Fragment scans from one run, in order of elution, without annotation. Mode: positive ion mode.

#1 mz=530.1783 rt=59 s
144.082 (3)
146.061 (18)
188.072 (100)
189.075 (15)
205.099 (15)
370.048 (6)

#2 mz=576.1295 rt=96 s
174.024 (37)
192.034 (37)
210.045 (26)
218.014 (87)
236.025 (87)
254.035 (71)
309.092 (18)
327.103 (40)
345.114 (18)
353.081 (14)
397.071 (100)
398.074 (18)
415.082 (66)
416.085 (20)

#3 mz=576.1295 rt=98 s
174.024 (34)
192.035 (45)
210.046 (29)
218.014 (86)
236.025 (93)
254.035 (79)
309.093 (20)
327.103 (37)
345.114 (18)
353.082 (13)
397.072 (100)
398.076 (20)
415.081 (77)
416.085 (14)

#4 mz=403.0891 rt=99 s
105.034 (27)
224.030 (100)
225.032 (11)
295.105 (8)
300.084 (3)
339.093 (3)
383.079 (3)

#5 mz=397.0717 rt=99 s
105.034 (8)
144.082 (8)
174.024 (97)
175.026 (11)
192.035 (100)
193.039 (12)
210.045 (63)
218.014 (44)
219.021 (5)
228.056 (21)
236.026 (36)
237.028 (5)
254.036 (35)
272.046 (5)

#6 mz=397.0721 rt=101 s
144.082 (16)
144.999 (6)
163.008 (6)
174.024 (87)
175.027 (11)
192.034 (100)
193.039 (9)
210.045 (68)
211.048 (5)
218.012 (42)
228.056 (26)
236.025 (41)
254.035 (36)
272.047 (6)

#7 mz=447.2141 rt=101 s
167.074 (8)
182.097 (100)
183.100 (13)
211.101 (10)
226.124 (79)
227.126 (12)
271.179 (5)

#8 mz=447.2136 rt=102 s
167.074 (12)
182.097 (100)
183.102 (18)
211.101 (6)
226.124 (88)
227.127 (19)
271.182 (5)

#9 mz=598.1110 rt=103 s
105.037 (9)
202.050 (6)
218.012 (8)
240.002 (22)
254.034 (7)
258.008 (37)
276.020 (32)
328.071 (6)
393.076 (9)
416.045 (13)
419.053 (100)
420.057 (20)
425.060 (8)
437.059 (14)

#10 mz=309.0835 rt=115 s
91.056 (8)
152.018 (6)
173.032 (7)
180.012 (100)
191.044 (9)
198.055 (4)
206.030 (6)
223.080 (10)
224.067 (7)
241.096 (17)
242.079 (7)
265.092 (34)
266.100 (6)
309.082 (19)

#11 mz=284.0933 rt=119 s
91.054 (100)
97.991 (39)
123.053 (17)
124.008 (39)
130.050 (21)
142.018 (42)
151.049 (19)
185.025 (18)
188.038 (22)
203.035 (33)
218.051 (18)
259.077 (57)
270.076 (22)
277.090 (27)

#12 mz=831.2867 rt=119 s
259.077 (35)
260.078 (6)
277.088 (28)
309.085 (19)
344.130 (28)
345.130 (6)
395.126 (6)
435.123 (9)
479.198 (23)
480.198 (7)
523.187 (18)
567.177 (100)
568.179 (32)
569.180 (6)

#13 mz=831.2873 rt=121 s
259.077 (38)
277.087 (32)
309.085 (20)
344.130 (26)
345.129 (6)
435.121 (10)
462.171 (6)
479.198 (18)
480.202 (6)
523.189 (17)
524.189 (7)
567.176 (100)
568.180 (33)
569.182 (7)

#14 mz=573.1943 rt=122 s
173.030 (4)
265.094 (13)
291.073 (4)
307.087 (4)
309.084 (100)
310.087 (14)

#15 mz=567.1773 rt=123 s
97.991 (6)
142.020 (6)
192.034 (5)
259.077 (100)
260.077 (10)
277.088 (97)
278.090 (10)
303.071 (14)
309.085 (5)
312.074 (6)
344.130 (23)
345.127 (7)
479.196 (6)
567.175 (13)

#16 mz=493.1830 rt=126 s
183.070 (24)
198.093 (100)
199.095 (16)
232.985 (4)
259.077 (17)
260.077 (7)
270.073 (3)
277.087 (10)
287.102 (20)
309.086 (5)

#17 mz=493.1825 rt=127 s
183.070 (27)
198.093 (100)
199.097 (19)
244.977 (4)
259.077 (10)
277.085 (3)
287.100 (7)

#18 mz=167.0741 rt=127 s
84.960 (6)
139.054 (8)
140.059 (10)
164.051 (2)
167.074 (100)

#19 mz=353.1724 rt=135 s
151.037 (10)
159.094 (9)
163.010 (33)
181.018 (19)
182.020 (7)
199.027 (9)
201.104 (73)
219.114 (26)
226.970 (11)
227.970 (5)
244.979 (16)
262.993 (13)
335.159 (22)
353.172 (100)

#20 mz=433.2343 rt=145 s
90.092 (6)
167.074 (9)
182.098 (100)
183.103 (15)
211.102 (3)
226.123 (25)
227.127 (5)
271.184 (6)

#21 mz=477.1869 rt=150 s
164.922 (5)
167.074 (30)
168.080 (4)
182.098 (100)
183.101 (15)

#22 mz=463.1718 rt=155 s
167.074 (29)
168.077 (4)
182.098 (100)
183.101 (17)

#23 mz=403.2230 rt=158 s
167.073 (13)
182.097 (100)
183.103 (8)
211.102 (4)
226.123 (13)
227.128 (10)
271.182 (7)

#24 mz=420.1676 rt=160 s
144.045 (3)
167.074 (33)
168.079 (5)
182.097 (100)
183.100 (16)
209.095 (3)

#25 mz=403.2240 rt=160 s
167.074 (5)
182.098 (100)
183.101 (15)
226.124 (24)
227.126 (7)
271.179 (6)

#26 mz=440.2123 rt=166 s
122.029 (21)
159.116 (9)
173.098 (7)
195.123 (7)
213.127 (7)
226.122 (7)
237.165 (33)
255.175 (100)
256.179 (18)
265.166 (12)
266.161 (6)
283.171 (52)
301.181 (18)
351.162 (19)

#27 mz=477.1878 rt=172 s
167.074 (27)
168.078 (4)
182.098 (100)
183.101 (18)

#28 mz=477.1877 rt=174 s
167.074 (27)
168.078 (4)
182.098 (100)
183.101 (14)

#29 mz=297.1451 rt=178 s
130.088 (10)
145.051 (7)
150.092 (100)
167.122 (7)
168.105 (6)
174.027 (10)
182.102 (7)
192.102 (7)
213.123 (32)
214.134 (7)
216.122 (10)
255.138 (22)

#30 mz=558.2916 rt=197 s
161.097 (11)
211.109 (11)
253.196 (21)
269.193 (14)
271.208 (100)
272.214 (16)
303.131 (9)
310.216 (12)
311.206 (17)
328.227 (24)
346.237 (26)
347.242 (9)
364.249 (18)
383.149 (10)

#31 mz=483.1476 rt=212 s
169.060 (5)
217.031 (4)
267.159 (4)
276.125 (4)
293.149 (100)
294.151 (17)
295.157 (4)
305.100 (15)
307.114 (41)
401.124 (5)
480.238 (4)
481.128 (4)
483.151 (34)

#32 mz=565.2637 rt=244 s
199.022 (9)
389.232 (100)
390.234 (29)
391.240 (5)
407.240 (4)
565.261 (75)

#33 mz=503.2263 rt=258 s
135.119 (5)
141.018 (5)
159.159 (3)
161.102 (4)
170.050 (4)
184.156 (7)
199.021 (20)
217.032 (3)
327.123 (4)
327.157 (6)
327.196 (100)
328.196 (19)
336.170 (7)
503.224 (49)

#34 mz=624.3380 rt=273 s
477.989 (5)
540.007 (11)
622.028 (100)

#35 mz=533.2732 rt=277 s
181.012 (3)
199.022 (15)
217.033 (5)
283.242 (3)
341.211 (5)
357.241 (100)
358.245 (27)
359.186 (47)
359.222 (10)
359.257 (13)
360.188 (8)
375.260 (3)
533.271 (69)

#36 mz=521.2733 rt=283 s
181.159 (4)
283.191 (5)
327.228 (4)
342.265 (12)
343.192 (4)
343.270 (10)
345.242 (100)
346.244 (30)
347.247 (10)
519.293 (4)
521.270 (14)

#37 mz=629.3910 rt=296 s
173.135 (8)
281.228 (10)
307.246 (20)
308.248 (9)
325.253 (31)
326.258 (11)
343.265 (13)
363.305 (22)
381.318 (100)
382.320 (34)
399.327 (58)
414.304 (10)
417.337 (13)
557.345 (8)

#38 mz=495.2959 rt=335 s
121.102 (3)
149.131 (6)
165.129 (4)
173.134 (6)
175.152 (6)
187.151 (11)
201.164 (11)
213.167 (4)
243.215 (5)
257.232 (12)
283.243 (100)
284.249 (18)
301.254 (41)
302.257 (15)

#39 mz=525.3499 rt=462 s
226.891 (5)
525.349 (100)

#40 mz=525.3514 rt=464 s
263.049 (7)
273.175 (4)
274.181 (5)
319.111 (15)
375.171 (32)
376.175 (11)
389.248 (4)
431.237 (7)
488.290 (5)
525.349 (100)

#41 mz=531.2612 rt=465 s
263.046 (1)
319.112 (7)
320.117 (2)
375.172 (11)
376.177 (4)
431.236 (3)
432.235 (2)
487.296 (1)
531.261 (100)

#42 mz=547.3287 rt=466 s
263.049 (8)
319.111 (34)
320.113 (4)
375.173 (100)
376.176 (23)
431.235 (28)
432.237 (7)
487.297 (13)
509.277 (21)
510.280 (6)

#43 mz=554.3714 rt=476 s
550.638 (5)
551.632 (18)
552.634 (5)
554.370 (100)

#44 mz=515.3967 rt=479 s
112.028 (25)
131.003 (20)
149.013 (10)
223.050 (36)
231.144 (69)
295.197 (16)
313.206 (32)
313.279 (12)
331.217 (35)
350.258 (100)
350.760 (50)
351.260 (16)
387.242 (40)
405.258 (11)

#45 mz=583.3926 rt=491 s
583.394 (100)

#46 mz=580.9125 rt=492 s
117.091 (79)
389.262 (100)
505.341 (97)

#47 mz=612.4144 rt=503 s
283.263 (3)
389.253 (5)
609.341 (4)
610.354 (3)
612.416 (100)

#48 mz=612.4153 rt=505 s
283.267 (4)
295.198 (2)
389.252 (2)
563.387 (2)
609.340 (2)
612.415 (100)

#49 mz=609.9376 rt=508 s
101.098 (50)
128.954 (59)
283.264 (100)
313.198 (56)

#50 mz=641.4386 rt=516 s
137.010 (5)
641.439 (100)

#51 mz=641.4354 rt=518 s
283.265 (5)
381.307 (3)
447.300 (3)
641.436 (100)

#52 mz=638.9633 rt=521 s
80.949 (100)
242.850 (88)
346.786 (45)
389.255 (73)
447.300 (57)
563.382 (65)

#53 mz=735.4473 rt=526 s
219.179 (2)
301.179 (1)
457.258 (2)
735.450 (100)

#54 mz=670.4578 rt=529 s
184.894 (5)
311.299 (4)
313.206 (4)
670.462 (100)

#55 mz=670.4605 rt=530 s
117.093 (2)
175.136 (2)
184.896 (1)
198.860 (1)
283.270 (2)
670.461 (100)

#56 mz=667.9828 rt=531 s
186.127 (97)
311.301 (98)
312.305 (100)

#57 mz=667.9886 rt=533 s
138.910 (75)
311.304 (100)
313.198 (77)
505.343 (70)

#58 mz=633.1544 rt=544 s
225.059 (2)
227.056 (1)
355.074 (2)
357.074 (3)
429.108 (2)
631.473 (2)
633.156 (100)

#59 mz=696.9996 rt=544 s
117.094 (98)
390.268 (100)

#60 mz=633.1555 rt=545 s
184.891 (1)
223.066 (1)
225.044 (1)
283.047 (1)
287.016 (1)
301.066 (1)
343.020 (1)
355.084 (1)
356.072 (2)
357.074 (3)
358.083 (1)
373.094 (1)
431.094 (1)
633.156 (100)

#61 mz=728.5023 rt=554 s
80.950 (3)
389.250 (3)
447.295 (5)
728.502 (100)

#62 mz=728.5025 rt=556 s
389.250 (2)
447.303 (1)
505.336 (1)
728.503 (100)

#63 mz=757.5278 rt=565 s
371.250 (5)
757.521 (100)

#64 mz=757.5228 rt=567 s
175.134 (2)
184.892 (2)
447.298 (2)
563.382 (3)
757.523 (100)

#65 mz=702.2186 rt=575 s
207.038 (14)
223.068 (38)
225.050 (17)
267.000 (18)
281.054 (29)
285.012 (20)
297.085 (12)
299.065 (35)
341.024 (19)
355.072 (100)
356.072 (30)
357.072 (16)
359.031 (28)
371.100 (25)

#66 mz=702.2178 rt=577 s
107.968 (17)
149.047 (17)
184.891 (16)
223.067 (44)
267.005 (16)
299.078 (18)
341.022 (19)
342.022 (20)
355.071 (100)
356.075 (38)
357.070 (22)
359.030 (40)
371.110 (20)
429.096 (17)

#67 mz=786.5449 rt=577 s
190.905 (5)
282.822 (5)
284.811 (9)
783.188 (6)
786.546 (100)

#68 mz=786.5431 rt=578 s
284.826 (4)
786.546 (100)

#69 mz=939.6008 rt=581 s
416.182 (2)
937.578 (3)
939.602 (100)

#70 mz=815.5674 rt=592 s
506.341 (4)
815.562 (100)

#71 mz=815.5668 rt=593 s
284.817 (6)
815.563 (100)

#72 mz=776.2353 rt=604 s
223.066 (31)
281.055 (22)
285.013 (22)
297.086 (14)
299.067 (33)
341.025 (11)
355.073 (100)
356.073 (34)
357.069 (19)
359.033 (26)
371.103 (30)
372.106 (12)
373.103 (12)
429.092 (22)

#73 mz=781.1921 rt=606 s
190.903 (5)
223.063 (5)
281.054 (4)
285.009 (3)
286.014 (3)
299.066 (8)
355.070 (4)
356.080 (5)
357.071 (8)
358.068 (5)
361.022 (4)
371.103 (4)
373.104 (3)
781.190 (100)

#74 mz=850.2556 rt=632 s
223.068 (22)
281.055 (14)
285.014 (13)
299.065 (23)
341.022 (13)
355.073 (100)
356.074 (33)
357.073 (17)
359.031 (27)
371.104 (31)
372.103 (13)
429.091 (24)
430.092 (9)
445.125 (14)

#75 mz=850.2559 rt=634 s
223.066 (31)
281.052 (22)
285.013 (20)
299.064 (35)
341.021 (19)
355.073 (100)
356.074 (40)
357.071 (20)
359.031 (29)
371.105 (30)
372.102 (11)
429.092 (23)
430.093 (11)
445.124 (15)

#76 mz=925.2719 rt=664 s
223.067 (19)
281.054 (11)
299.065 (26)
341.021 (21)
355.073 (100)
356.074 (38)
357.071 (25)
359.029 (26)
360.033 (11)
371.104 (41)
372.107 (16)
429.092 (33)
430.090 (13)
445.124 (15)

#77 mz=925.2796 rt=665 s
223.065 (19)
281.054 (18)
285.012 (13)
299.064 (32)
341.020 (16)
355.072 (100)
356.073 (31)
357.070 (15)
359.032 (25)
371.103 (39)
372.103 (12)
429.093 (43)
430.090 (12)
445.123 (12)

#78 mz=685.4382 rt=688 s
685.438 (100)

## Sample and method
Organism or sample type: Homo sapiens
Instrument: maXis
Study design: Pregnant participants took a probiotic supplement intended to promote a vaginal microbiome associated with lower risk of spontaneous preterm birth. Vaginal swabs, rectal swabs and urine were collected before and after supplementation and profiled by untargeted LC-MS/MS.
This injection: clinical group: pregnant; method: C18 RP-UHPLC, positive, Bruker maXis Impact; treatment: before probiotic supplement; material: urine
Dataset: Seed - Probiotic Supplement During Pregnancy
